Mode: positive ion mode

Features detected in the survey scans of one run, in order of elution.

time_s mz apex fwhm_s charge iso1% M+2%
252 326.052 4.9e1 4 - - -
254 903.264 5.5e1 4 1 37 -
254 476.296 3.2e1 4 - - -
254 130.008 5.6e1 8 - - -
255 345.139 4.6e1 4 - - -
256 433.104 1.1e2 3 1 27 -
256 648.076 3.4e1 2 - - -
256 231.049 3.3e1 4 - - -
256 162.054 1.2e2 3 - - -
256 325.044 3.5e1 5 - - -
257 340.156 6.6e1 4 - - -
257 417.070 4.2e1 4 - - -
257 127.037 4.2e1 4 - - -
257 376.044 3.4e1 3 - - -
258 449.103 6.8e1 2 - - -
260 130.965 8.1e1 28 - - -
260 235.618 1.2e2 2 - - -
261 741.222 9.8e1 5 - - -
262 945.361 3.2e1 6 1 62 -
262 158.001 9.7e1 21 - - -
262 575.167 9.3e1 4 - - -
262 520.320 3.6e1 2 - - -
264 443.293 1.3e2 4 1 32 -
265 141.958 6.4e1 9 - - -
266 186.956 7.0e1 22 - - -
266 512.199 6.7e1 4 - - -
266 219.100 4.7e1 3 - - -
266 433.106 5.0e1 4 - - -
267 455.028 9.1e1 4 - - -
267 535.992 9.0e1 4 - - -
267 402.113 7.3e1 4 - - -
268 240.065 9.9e1 3 - - -
268 118.031 9.9e1 4 - - -
268 130.064 7.4e1 4 - - -
268 421.007 5.5e1 3 - - -
268 205.039 4.2e1 4 - - -
268 111.981 3.6e1 11 - - -
268 206.049 4.4e1 3 - - -
268 452.028 4.1e1 3 - - -
268 400.111 3.6e1 4 - - -
270 110.017 3.5e1 18 - - -
270 143.038 3.5e1 4 - - -
273 225.144 9.7e1 4 - - -
273 165.125 5.9e1 4 - - -
274 111.978 3.4e1 12 - - -
274 149.951 3.4e1 28 - - -
276 674.106 4.5e1 4 - - -
277 632.072 6.4e1 4 - - -
277 528.049 7.4e1 5 - - -
279 207.136 3.4e1 5 - - -
280 503.183 1.1e2 4 1 30 -
280 341.136 3.4e1 4 - - -
280 311.124 3.2e1 5 - - -
281 141.958 7.7e1 73 - - -
281 219.096 1.1e2 3 - - -
281 540.242 5.2e1 4 - - -
281 102.012 5.1e1 63 - - -
281 576.125 3.7e1 4 1 47 -
282 158.001 1.2e2 29 - - -
282 873.330 6.7e1 8 - - -
283 512.201 3.8e1 5 - - -
284 374.138 4.1e1 4 - - -
285 237.109 6.7e1 3 - - -
286 373.129 3.3e1 6 - - -
287 441.129 4.1e1 6 - - -
287 186.955 6.8e1 13 - - -
287 325.105 4.5e1 2 - - -
287 397.160 4.1e1 6 - - -
288 355.113 5.1e1 6 1 34 -
288 436.170 3.2e1 3 - - -
289 1019.386 5.2e1 5 1 51 -
290 186.954 6.1e1 6 - - -
290 111.980 3.4e1 4 - - -
293 229.972 6.5e1 4 - - -
293 512.199 1.3e2 5 1 32 -
293 412.004 7.2e1 5 - - -
293 359.116 4.8e1 4 - - -
293 743.079 3.8e1 4 - - -
293 1399.210 3.6e1 4 - - -
294 365.039 1.2e2 9 - - -
294 207.476 1.2e2 3 - - -
294 679.140 1.1e2 5 1 47 -
294 363.061 1.0e2 7 1 23 -
294 513.084 9.0e1 2 - - -
294 633.098 8.8e1 4 1 33 -
294 413.009 8.7e1 3 - - -
294 1059.140 7.1e1 4 - - -
294 1414.228 6.7e1 4 - - -
294 704.142 6.4e1 3 - - -
294 987.199 6.1e1 3 - - -
294 739.076 5.5e1 5 - - -
294 503.110 4.9e1 3 - - -
294 589.098 4.8e1 3 - - -
294 367.006 4.2e1 5 - - -
294 444.022 4.1e1 5 - - -
294 1038.270 4.1e1 3 - - -
294 663.103 3.8e1 4 - - -
294 664.114 3.3e1 4 - - -
294 1061.151 3.2e1 3 - - -
294 350.003 1.4e2 5 - - -
294 392.037 1.3e2 6 - - -
294 719.105 9.9e1 5 - - -
294 679.134 9.7e1 4 1 51 -
294 339.065 9.7e1 9 - - -
294 327.064 6.8e1 4 - - -
294 1073.157 6.6e1 4 - - -
294 733.080 5.8e1 4 - - -
294 619.063 5.7e1 6 - - -
294 373.067 4.3e1 4 - - -
294 813.152 3.2e1 3 - - -
295 517.124 1.0e2 5 1 32 -
295 351.012 7.2e1 6 - - -
295 391.053 4.5e1 5 - - -
295 720.120 4.0e1 3 - - -
295 665.125 4.0e1 4 - - -
295 440.000 3.8e1 5 - - -
295 331.109 3.4e1 4 - - -
296 436.172 6.9e1 3 - - -
296 251.182 5.1e1 5 - - -
296 441.131 4.1e1 5 - - -
297 110.016 3.5e1 5 - - -
298 436.021 1.4e2 10 - - -
298 703.132 6.6e1 4 - - -
298 372.123 6.6e1 4 - - -
298 397.005 5.4e1 4 - - -
298 1075.141 5.3e1 3 - - -
299 379.039 1.0e2 9 - - -
299 363.065 8.8e1 4 - - -
299 386.134 3.3e1 3 - - -
299 402.999 3.8e1 5 - - -
299 327.067 3.7e1 5 - - -
299 699.178 3.2e1 4 - - -
300 209.074 4.6e1 3 - - -
300 229.971 4.3e1 3 - - -
301 154.990 3.7e1 8 - - -
307 335.052 4.5e1 5 - - -
307 154.989 3.6e1 5 - - -
307 111.982 3.2e1 10 - - -
311 237.110 6.2e1 4 - - -
313 222.095 5.2e1 4 - - -
313 188.108 4.5e1 3 - - -
313 238.092 4.6e1 4 - - -
316 807.254 3.7e1 6 - - -
316 472.157 3.2e1 5 - - -
318 207.067 3.6e1 4 - - -
318 158.000 1.0e2 30 - - -
318 154.991 3.8e1 10 - - -
320 186.955 7.4e1 21 1 11 -
320 237.107 5.3e1 6 - - -
320 111.983 3.4e1 7 - - -
324 502.158 6.4e1 3 - - -
324 839.331 4.4e1 8 - - -
325 1202.386 5.8e1 4 1 68 -
325 592.173 8.8e1 6 - - -
325 207.062 6.5e1 5 - - -
325 624.215 4.7e1 5 - - -
325 559.156 3.9e1 6 - - -
326 502.165 6.9e1 4 - - -
328 111.983 3.8e1 2 - - -
329 110.016 4.2e1 17 - - -
330 111.980 4.2e1 6 - - -
331 610.209 3.9e1 10 - - -
331 154.986 4.3e1 14 - - -
335 149.953 4.7e1 28 - - -
340 111.981 3.9e1 11 - - -
342 202.123 1.1e2 7 - - -
342 110.017 5.2e1 45 - - -
342 576.170 3.4e1 6 - - -
343 154.988 3.9e1 9 - - -
343 207.062 6.8e1 5 - - -
343 592.166 6.4e1 4 - - -
344 370.114 6.0e1 8 - - -
344 351.105 4.9e1 6 - - -
344 309.225 4.7e1 9 - - -
344 207.152 3.4e1 5 - - -
345 309.217 5.9e1 5 - - -
346 207.065 7.3e1 7 - - -
347 186.956 8.8e1 14 - - -
348 592.173 5.5e1 2 - - -
350 141.959 7.4e1 5 - - -
353 111.985 3.4e1 5 - - -
354 532.039 1.3e2 8 1 23 41
354 837.343 1.0e2 8 1 50 -
355 252.106 9.5e1 5 - - -
355 138.126 8.8e1 8 1 14 -
355 422.116 7.7e1 6 - - -
355 714.275 4.4e1 9 1 42 -
355 400.162 3.9e1 5 - - -
355 875.277 3.8e1 6 1 45 -
355 218.102 6.1e1 7 - - -
356 414.153 8.4e1 9 1 24 -
356 111.981 3.3e1 11 - - -
357 838.360 4.2e1 4 - - -
358 202.123 9.8e1 8 - - -
359 399.158 4.2e1 3 - - -
360 154.986 4.6e1 6 - - -
361 325.107 4.1e1 4 1 20 -
362 369.110 4.3e1 11 - - -
362 151.950 3.9e1 17 - - -
366 128.950 8.7e1 78 - - -
